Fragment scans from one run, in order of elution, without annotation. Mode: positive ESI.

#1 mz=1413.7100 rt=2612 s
strong (>30%): 1306.3408 1311.2683 1320.3569 1337.1658 1338.3898 1343.5397 1344.7767 1345.9353 1371.1930 1372.6091 1376.1595 1377.7378 1378.8655 1379.7427 1383.8508 1388.0179 1388.9860 1390.2025 1395.4412
medium (5-30%): 1321.4641 1365.9995 1393.4343

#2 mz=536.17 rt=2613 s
strong (>30%): 281.0429 503.0098 518.9266
medium (5-30%): 298.7838 398.8686 408.8732 466.8386 467.8548 468.9495
weak (<5%): 488.8594

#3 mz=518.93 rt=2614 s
strong (>30%): 280.9842 503.0067
medium (5-30%): 298.7923 415.1389

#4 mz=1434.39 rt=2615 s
strong (>30%): 1231.6912 1250.3694 1298.6034 1307.3721 1313.2280 1342.7646 1354.4092 1364.5137 1375.1550 1377.0679 1386.3093 1394.2944 1398.7369 1399.8866 1402.1865 1404.2029 1408.6073 1410.7021 1414.8767 1417.0643
medium (5-30%): 1239.0491 1296.1072

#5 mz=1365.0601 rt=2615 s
strong (>30%): 1113.5966 1149.5443 1224.1401 1231.2732 1238.5847 1255.9407 1265.3647 1270.8923 1275.0046 1278.4795 1294.5980 1295.3663 1295.9958 1297.5808 1303.3021 1307.2212 1309.2046 1329.4705 1330.4879 1338.6279 1341.2021 1344.9843

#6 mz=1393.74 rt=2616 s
strong (>30%): 1252.6260 1256.6697 1289.9205 1321.2916 1324.1758 1325.2815 1338.1980 1346.8878 1354.2219 1355.1792 1357.6254 1358.4333 1359.6381 1360.8307 1365.5261 1368.3086 1369.1974 1373.8473 1376.3953
medium (5-30%): 1223.6245 1286.2203 1341.2664

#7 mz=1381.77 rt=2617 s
strong (>30%): 1103.1525 1244.6024 1255.2106 1297.8826 1312.3810 1314.0822 1345.7290 1349.5131 1356.9556 1358.2164 1362.5422 1363.6594
medium (5-30%): 1164.6223 1205.0066 1243.4347 1262.4146 1306.2051 1310.9623 1333.3734 1340.9015 1348.5974 1354.4792

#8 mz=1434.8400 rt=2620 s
strong (>30%): 1252.7659 1321.5265 1324.5464 1325.1945 1333.9456 1341.9617 1346.9487 1365.3241 1367.1033 1376.5946 1381.4592 1387.1478 1391.7756 1396.8116 1398.7291 1399.8995 1405.6049 1409.3523 1410.3800 1411.2125 1413.9493 1414.5675

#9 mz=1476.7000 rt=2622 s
strong (>30%): 1446.1451
medium (5-30%): 1176.6997 1219.1370 1249.8073 1267.7344 1280.8320 1310.1720 1317.2987 1339.3413 1348.7249 1408.1217 1419.4423 1439.4606 1440.2745 1442.7020 1443.8735 1446.7953 1451.3954 1452.2168 1454.0760 1455.6592 1457.8582

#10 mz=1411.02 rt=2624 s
strong (>30%): 1338.4524 1340.8524 1350.2638 1356.1599 1366.4688 1375.2993 1376.5020 1382.2156 1386.8558 1387.7560
medium (5-30%): 1183.7167 1197.1945 1207.1079 1273.1089 1318.0173 1327.9984 1345.4514 1363.3475 1377.5463 1379.6783 1390.9559 1391.8248

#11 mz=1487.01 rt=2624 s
strong (>30%): 789.1693 1112.1401 1195.7032 1355.6602 1374.6167 1387.3545 1389.7229 1391.7787 1399.2369 1426.6174 1432.1282 1436.1995 1438.6379 1446.1110 1448.9067 1451.2094 1452.6797 1455.9573 1462.9597 1465.0306 1466.9186 1467.7172

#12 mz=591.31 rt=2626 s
strong (>30%): 177.0588 221.1870 265.0447 309.1753 353.1638 397.2784 503.3557 547.3017
medium (5-30%): 219.0374 223.2041 267.2392 283.2073 307.2895 327.3014 371.2515 415.2681 441.1833 459.2615 485.1874 529.2447 572.6380 573.3051

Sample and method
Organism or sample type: Prochlorococcus marinus
MS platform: LTQ XL
Preparation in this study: Total lipid extract of culture; LTQ XL mass spectrometry, positive ion mode.
Run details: material: culture cells; extract: total lipid extract; method: LTQ XL, positive mode; strain: MIT 9215
Study: Prochlorococcus marinus str. MIT 9215 TLE positive mode
Repository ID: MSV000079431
